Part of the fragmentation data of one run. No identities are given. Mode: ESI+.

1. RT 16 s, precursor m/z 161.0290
major, >20%: 85.014, 86.993, 97.013, 103.024, 113.009, 115.023, 121.035, 133.034, 151.044. minor, <20%: 67.003, 68.983, 70.997, 83.049, 84.045, 86.015, 87.011, 88.989, 94.998, 96.988, 98.015, 98.993, 101.007, 101.061, 104.025, 105.004, 105.022, 116.024, 117.021, 122.036, 123.005, 125.017, 126.020, 131.017, 134.035, 135.034, 161.029.

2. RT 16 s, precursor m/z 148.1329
major, >20%: 68.983, 84.044, 84.081, 86.993, 100.112, 110.008, 148.133. minor, <20%: 66.018, 70.067, 82.013, 84.960, 85.027, 85.047, 85.089, 86.036, 88.992, 96.989, 97.014, 100.025, 101.010, 101.117, 102.053, 103.025, 105.003, 119.018, 123.014, 128.019, 129.007, 130.009, 130.050, 130.088, 130.121, 133.034, 137.047.

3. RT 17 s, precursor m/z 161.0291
major, >20%: 68.982, 85.013, 86.993, 97.013, 103.024, 115.024, 121.033, 133.034. minor, <20%: 67.004, 69.018, 69.984, 79.003, 84.045, 84.081, 86.015, 87.011, 94.997, 96.989, 98.993, 101.009, 104.026, 105.003, 105.022, 113.007, 116.025, 117.022, 119.027, 123.006, 123.031, 125.019, 131.019, 134.036, 135.033, 151.044, 153.041, 161.031.

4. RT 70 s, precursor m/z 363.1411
major, >20%: 260.102, 278.113, 304.093. minor, <20%: 86.035, 111.056, 141.065, 142.084, 150.052, 167.108, 176.067, 205.098, 206.104, 231.080, 231.106, 261.102, 276.098, 279.120, 305.098.

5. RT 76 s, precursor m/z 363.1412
major, >20%: 260.102, 278.113, 304.092. minor, <20%: 81.034, 86.034, 111.055, 113.072, 126.050, 128.071, 132.081, 136.072, 141.065, 150.056, 166.090, 167.107, 176.071, 178.133, 188.071, 231.077, 232.104, 233.100, 247.123, 261.106, 279.113, 305.095.

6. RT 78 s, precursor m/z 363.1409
major, >20%: 260.102, 278.114, 304.092. minor, <20%: 69.009, 83.061, 86.034, 110.072, 111.055, 113.066, 120.080, 141.100, 146.060, 150.053, 156.045, 166.084, 167.108, 169.132, 175.120, 181.051, 187.139, 206.102, 209.084, 215.138, 232.107, 235.127, 261.103, 273.110, 276.097, 279.117, 298.048, 305.096.

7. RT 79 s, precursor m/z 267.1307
major, >20%: 120.080. minor, <20%: 74.060, 84.084, 95.087, 103.055, 107.048, 110.071, 111.080, 116.073, 117.073, 121.101, 123.085, 124.078, 129.105, 131.049, 158.096, 163.114, 164.074, 166.086, 176.104, 179.108, 209.075, 223.125, 229.062.

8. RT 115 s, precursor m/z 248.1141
major, >20%: 202.072, 215.079, 217.096, 230.104, 248.113. minor, <20%: 86.008, 96.068, 97.066, 107.053, 119.085, 129.070, 132.078, 144.079, 156.080, 158.064, 158.098, 160.074, 170.056, 172.080, 187.082, 188.069, 189.101, 200.055, 203.078, 204.081, 214.072, 216.084, 218.102, 231.105.

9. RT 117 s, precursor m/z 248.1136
major, >20%: 156.080, 202.072, 214.072, 215.080, 217.094, 230.103, 248.114. minor, <20%: 84.079, 105.069, 107.048, 119.082, 120.084, 129.070, 130.085, 137.058, 144.079, 146.059, 149.045, 157.083, 160.076, 170.057, 172.076, 184.075, 186.077, 187.086, 188.093, 189.100, 203.078, 204.123, 216.085, 218.102, 231.109.

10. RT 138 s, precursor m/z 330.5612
major, >20%: 162.055, 264.018, 282.029. minor, <20%: 84.082, 130.087, 134.061, 144.045, 163.058, 174.023, 184.007, 190.050, 192.034, 200.001, 202.017, 206.013, 208.060, 210.042, 218.014, 220.028, 224.024, 236.026, 238.039, 246.008, 254.034, 256.049, 265.020, 268.191, 283.032, 300.038.

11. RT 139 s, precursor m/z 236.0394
major, >20%: 144.044, 162.055. minor, <20%: 91.055, 107.049, 116.049, 117.051, 120.081, 131.048, 134.060, 135.074, 148.039, 159.119, 163.059, 163.982, 172.007, 174.024, 175.978, 184.012, 190.020, 190.052, 192.034, 200.003, 202.018, 205.990, 206.012, 208.005, 208.064, 210.045, 215.972, 217.991, 219.967, 220.025, 221.982, 233.995.

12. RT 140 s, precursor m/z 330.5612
major, >20%: 162.055, 264.019. minor, <20%: 84.081, 130.086, 134.061, 144.045, 163.058, 174.022, 184.008, 190.051, 192.033, 200.002, 202.018, 206.012, 208.061, 210.042, 218.013, 220.028, 224.021, 236.023, 238.039, 246.007, 254.033, 256.049, 265.022, 268.190, 282.029, 283.032, 300.039.

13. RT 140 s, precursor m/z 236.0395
major, >20%: 134.060, 144.044, 162.055. minor, <20%: 89.039, 106.065, 107.049, 116.050, 117.060, 120.056, 120.082, 122.061, 135.065, 145.046, 146.063, 148.037, 149.042, 163.060, 172.008, 174.021, 179.106, 184.009, 190.051, 192.032, 193.989, 200.004, 202.019, 206.014, 210.048, 215.974, 217.989, 219.969, 220.029, 221.986, 224.024, 231.966, 233.987.

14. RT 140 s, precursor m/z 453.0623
major, >20%: 162.057, 202.018, 208.060, 246.010, 264.018, 282.029. minor, <20%: 86.095, 110.072, 129.101, 163.061, 174.025, 184.007, 190.050, 203.021, 211.107, 218.013, 220.027, 230.043, 236.023, 238.040, 243.081, 246.131, 247.014, 247.110, 249.112, 251.126, 254.036, 256.051, 265.018, 266.026, 267.125, 283.034, 284.039, 300.038, 322.143, 453.061.

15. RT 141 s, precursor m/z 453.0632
major, >20%: 162.055, 202.019, 246.009, 264.020, 282.029, 453.063. minor, <20%: 70.066, 86.099, 110.068, 120.080, 130.089, 144.042, 176.108, 178.081, 184.009, 190.050, 192.103, 206.014, 208.060, 209.062, 209.140, 210.048, 218.012, 220.030, 224.020, 230.045, 237.134, 238.040, 241.098, 247.015, 247.111, 249.110, 256.051, 265.021, 283.030, 300.038.

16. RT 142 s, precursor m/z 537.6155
major, >20%: 162.055, 190.051, 208.061, 246.008, 264.019, 282.029, 453.063. minor, <20%: 163.058, 191.054, 209.064, 247.011, 265.022, 283.033, 300.042, 314.086, 332.098, 454.065, 455.067, 471.072, 472.076.

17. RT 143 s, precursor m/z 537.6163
major, >20%: 162.055, 190.050, 208.061, 246.008, 264.019, 282.029, 453.062. minor, <20%: 147.112, 163.058, 164.061, 191.054, 209.064, 283.038, 300.040, 314.083, 329.167, 332.098, 454.066, 455.067, 471.071, 472.079.

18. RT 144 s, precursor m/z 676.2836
major, >20%: 98.060, 100.076, 142.087, 154.086, 172.097, 204.123, 254.080, 272.089, 414.155, 469.039. minor, <20%: 94.066, 111.044, 122.061, 124.075, 125.062, 140.072, 143.090, 173.096, 186.115, 205.127, 208.061, 210.052, 255.082, 273.095, 287.075, 378.033, 396.042, 397.054, 399.066, 415.156, 423.027, 425.044, 451.025, 470.033, 590.189, 666.275.

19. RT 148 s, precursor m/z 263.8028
major, >20%: 84.082, 110.072, 120.082, 136.088, 190.061, 195.090, 225.098, 253.093. minor, <20%: 72.081, 83.061, 86.096, 93.048, 95.060, 103.056, 109.066, 111.074, 123.082, 130.087, 141.104, 147.110, 148.051, 162.061, 165.078, 166.061, 167.093, 177.103, 179.097, 180.091, 204.091, 207.089, 218.055, 235.086, 236.069, 250.093, 254.100, 262.199.

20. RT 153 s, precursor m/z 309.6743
major, >20%: 107.050, 120.082, 187.110, 197.104, 206.120, 292.157. minor, <20%: 70.067, 84.083, 86.096, 98.062, 103.056, 108.054, 110.071, 112.089, 115.088, 116.072, 121.030, 121.086, 123.045, 126.092, 127.089, 129.104, 130.087, 136.078, 138.065, 144.081, 144.102, 149.058, 150.057, 151.088, 175.122, 191.120, 205.102, 207.122, 214.133, 293.161.

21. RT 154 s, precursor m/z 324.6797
major, >20%: 120.082, 151.124, 187.109, 197.105, 206.119, 278.226, 280.169, 280.203, 322.215. minor, <20%: 70.067, 74.061, 84.083, 86.098, 95.061, 107.051, 110.071, 112.086, 115.088, 116.072, 121.085, 129.102, 130.096, 138.064, 146.062, 158.098, 176.108, 177.106, 214.128, 221.128, 234.198, 235.130, 235.182, 236.186, 252.072, 260.217, 305.188.

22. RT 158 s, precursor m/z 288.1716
major, >20%: 70.066, 72.083, 120.082, 127.087, 140.082, 158.094, 175.119, 255.147. minor, <20%: 84.083, 86.099, 91.056, 103.057, 110.073, 112.087, 115.087, 116.071, 121.085, 129.103, 130.092, 136.081, 145.104, 146.060, 147.045, 152.083, 154.099, 155.083, 156.084, 177.102, 183.095, 212.143, 215.116, 217.107, 229.100, 244.072, 256.148, 272.173.

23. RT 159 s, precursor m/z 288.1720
major, >20%: 70.066, 72.082, 120.082, 127.087, 175.121. minor, <20%: 84.082, 103.056, 110.074, 112.087, 114.105, 115.088, 116.071, 121.088, 129.103, 130.098, 131.086, 133.100, 137.070, 140.082, 143.120, 152.084, 155.081, 156.081, 158.093, 159.097, 164.072, 177.103, 183.092, 188.074, 212.140, 213.126, 215.113, 229.099, 255.147, 256.151, 272.177.

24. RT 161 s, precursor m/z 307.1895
major, >20%: 70.067, 86.061, 86.097, 110.073, 116.071, 158.091, 162.056, 175.120, 272.174. minor, <20%: 84.045, 84.081, 95.059, 102.055, 103.055, 110.099, 119.086, 120.083, 123.081, 129.103, 130.088, 146.062, 146.084, 155.093, 164.081, 170.097, 176.123, 183.115, 203.157, 205.172, 220.183, 221.165, 255.150, 259.148, 264.211, 266.186, 305.163.

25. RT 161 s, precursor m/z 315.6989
major, >20%: 86.097, 110.070, 114.092, 159.114, 231.079, 259.124, 277.132, 284.118. minor, <20%: 72.082, 84.046, 84.083, 87.054, 113.070, 120.083, 129.102, 130.087, 132.043, 141.104, 143.120, 147.114, 150.058, 156.077, 157.072, 157.135, 167.092, 175.117, 177.093, 187.086, 204.138, 218.096, 233.142, 235.118, 255.086, 257.106, 260.103, 302.124.

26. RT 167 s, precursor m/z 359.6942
major, >20%: 72.083, 84.045, 88.041, 102.056, 115.087, 136.041, 139.053, 146.061, 154.051, 157.062, 172.062, 175.120, 181.061, 183.115, 199.073, 217.084, 227.116, 245.127, 262.153, 271.178. minor, <20%: 84.082, 86.098, 112.089, 116.071, 120.083, 130.063, 138.092, 158.092, 185.097, 203.104, 229.159, 244.142, 264.161, 288.207, 316.189, 343.214.

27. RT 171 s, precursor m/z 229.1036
major, >20%: 128.051, 146.062, 183.094, 184.009, 202.019, 220.030. minor, <20%: 84.083, 86.098, 105.049, 109.066, 115.055, 116.062, 117.061, 118.067, 123.082, 129.103, 132.046, 142.066, 143.079, 147.064, 149.100, 156.013, 157.090, 159.118, 167.056, 168.071, 174.025, 174.057, 184.094, 185.008, 186.024, 187.026, 203.025, 204.034, 221.034, 222.046.

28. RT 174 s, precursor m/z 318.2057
major, >20%: 113.072, 132.103. minor, <20%: 72.082, 85.082, 86.097, 104.054, 110.073, 114.074, 116.073, 120.080, 121.089, 123.044, 124.045, 129.104, 130.088, 137.075, 139.081, 144.046, 156.079, 157.097, 159.089, 159.115, 161.075, 170.060, 173.129, 177.056, 178.061, 187.079, 187.109, 201.126, 207.084, 215.142, 219.134, 221.101, 245.113, 257.110.

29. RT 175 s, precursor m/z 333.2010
major, >20%: 123.045, 137.061, 149.062, 161.061, 175.077. minor, <20%: 84.082, 86.097, 120.082, 121.066, 124.048, 127.088, 129.068, 132.102, 136.077, 147.044, 160.052, 162.066, 163.076, 173.061, 174.069, 177.058, 187.078, 233.152, 243.066, 250.065, 251.073, 251.107, 255.067, 261.135, 264.080, 265.085, 268.074, 269.082, 279.103, 282.091, 297.115.

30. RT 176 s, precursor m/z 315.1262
major, >20%: 110.073, 123.045, 149.006, 194.006, 209.028, 268.131. minor, <20%: 70.065, 72.083, 84.045, 84.081, 86.098, 88.041, 120.082, 121.013, 121.069, 123.083, 125.072, 128.070, 129.103, 130.088, 146.061, 149.064, 151.051, 161.061, 162.055, 165.004, 166.006, 167.094, 169.136, 191.088, 192.996, 195.005, 210.031, 269.129, 282.091, 313.160.

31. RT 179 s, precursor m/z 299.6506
major, >20%: 110.073, 137.061, 145.030, 156.078, 177.057. minor, <20%: 72.083, 83.061, 84.082, 86.097, 89.039, 93.046, 95.062, 98.061, 107.050, 111.075, 115.087, 117.035, 120.082, 123.046, 130.088, 136.053, 136.077, 138.064, 146.034, 149.061, 151.077, 159.096, 175.119, 178.059, 179.071, 196.171, 197.175, 250.146, 259.206, 265.159, 267.173.

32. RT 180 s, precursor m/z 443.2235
major, >20%: 86.097, 110.073, 120.082, 129.104, 132.083, 264.125, 291.173, 357.184. minor, <20%: 72.081, 84.082, 116.070, 130.067, 130.090, 136.076, 144.103, 150.056, 159.091, 173.130, 175.088, 175.122, 177.057, 183.113, 197.134, 198.093, 201.124, 234.127, 242.151, 243.136, 246.114, 258.145, 282.133, 358.192, 359.200, 388.194, 405.204, 441.212.

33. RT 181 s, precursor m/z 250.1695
major, >20%: 107.050, 112.114, 155.119, 210.070, 225.093. minor, <20%: 84.082, 91.055, 103.055, 104.063, 113.072, 113.115, 119.050, 120.059, 120.082, 121.065, 129.140, 131.051, 132.056, 146.061, 153.071, 153.105, 154.078, 156.122, 163.040, 179.086, 181.066, 182.073, 197.061, 197.100, 197.129, 206.119, 207.082, 211.073, 226.097, 229.204, 239.109.

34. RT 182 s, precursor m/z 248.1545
major, >20%: 112.114, 155.120, 225.093. minor, <20%: 84.082, 91.055, 101.072, 103.055, 104.062, 107.051, 110.098, 113.072, 119.050, 120.058, 123.046, 129.140, 131.051, 132.055, 147.045, 154.080, 156.123, 163.040, 178.080, 179.087, 181.066, 182.074, 197.061, 197.098, 197.130, 207.083, 210.070, 211.075, 212.178, 226.096, 229.203, 239.109.

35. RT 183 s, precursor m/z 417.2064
major, >20%: 149.061, 163.041. minor, <20%: 72.081, 84.082, 86.097, 110.072, 116.070, 120.083, 121.065, 123.043, 129.102, 135.045, 136.078, 137.061, 138.064, 145.030, 150.067, 156.079, 157.099, 159.093, 159.112, 162.093, 164.043, 167.070, 169.134, 175.091, 175.118, 178.137, 185.167, 187.110, 201.123, 207.115, 212.120, 215.139, 223.157, 229.159.

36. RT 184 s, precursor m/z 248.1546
major, >20%: 112.113, 155.120, 225.094. minor, <20%: 84.082, 91.055, 103.055, 104.063, 105.069, 107.050, 110.098, 113.072, 119.050, 120.058, 121.066, 129.139, 131.050, 132.053, 141.072, 154.080, 156.123, 163.039, 178.080, 179.087, 181.067, 182.075, 197.064, 197.097, 197.131, 205.019, 207.082, 210.069, 211.075, 212.178, 223.030, 226.096, 229.204.

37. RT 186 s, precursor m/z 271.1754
major, >20%: 84.082, 107.050, 112.113, 121.066, 150.068, 155.119, 163.077, 165.092, 191.072. minor, <20%: 86.097, 91.056, 93.070, 105.071, 108.055, 110.074, 113.073, 119.051, 129.140, 134.074, 135.045, 148.053, 149.060, 151.075, 156.125, 164.080, 169.023, 187.010, 187.034, 192.077, 193.025, 205.020, 206.120, 211.036, 212.177, 223.030, 241.043.

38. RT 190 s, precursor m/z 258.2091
major, >20%: 222.187, 240.198, 258.208. minor, <20%: 70.067, 79.056, 81.071, 84.083, 93.071, 95.087, 105.070, 109.102, 112.113, 119.087, 120.083, 121.103, 123.081, 123.118, 223.191, 241.201, 242.203.

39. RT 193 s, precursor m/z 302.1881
major, >20%: 70.066, 86.097, 112.088, 185.105, 253.168, 263.141. minor, <20%: 87.101, 98.061, 110.072, 115.088, 120.082, 125.072, 132.103, 138.067, 143.084, 157.110, 157.135, 166.090, 167.119, 175.120, 183.153, 192.114, 194.119, 195.115, 209.142, 211.147, 236.144, 237.138, 238.182, 254.168, 255.148, 256.195, 264.145, 270.194, 272.174, 282.161.

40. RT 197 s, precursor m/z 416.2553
major, >20%: 86.098, 132.104, 143.119, 171.115, 189.126. minor, <20%: 70.066, 84.082, 110.073, 115.052, 120.082, 129.101, 133.105, 134.099, 136.078, 141.103, 144.120, 147.116, 149.060, 155.118, 156.076, 159.094, 166.085, 167.074, 172.116, 183.115, 185.166, 200.143, 212.074, 228.135, 229.118, 229.154, 239.151, 246.147, 309.079, 369.213, 398.246.

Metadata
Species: Mus musculus
Mass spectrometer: maXis
Study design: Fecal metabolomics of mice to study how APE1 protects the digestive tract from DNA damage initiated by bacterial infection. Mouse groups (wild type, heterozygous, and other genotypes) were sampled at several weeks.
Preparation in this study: Fecal samples extracted with methanol; C18 reversed-phase UHPLC, Bruker maXis Impact, positive polarity LC-MS/MS.
Sample: extract: methanol; material: feces; method: C18 RP-UHPLC, positive mode, maXis Impact
Data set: SEED Mouse Fecal
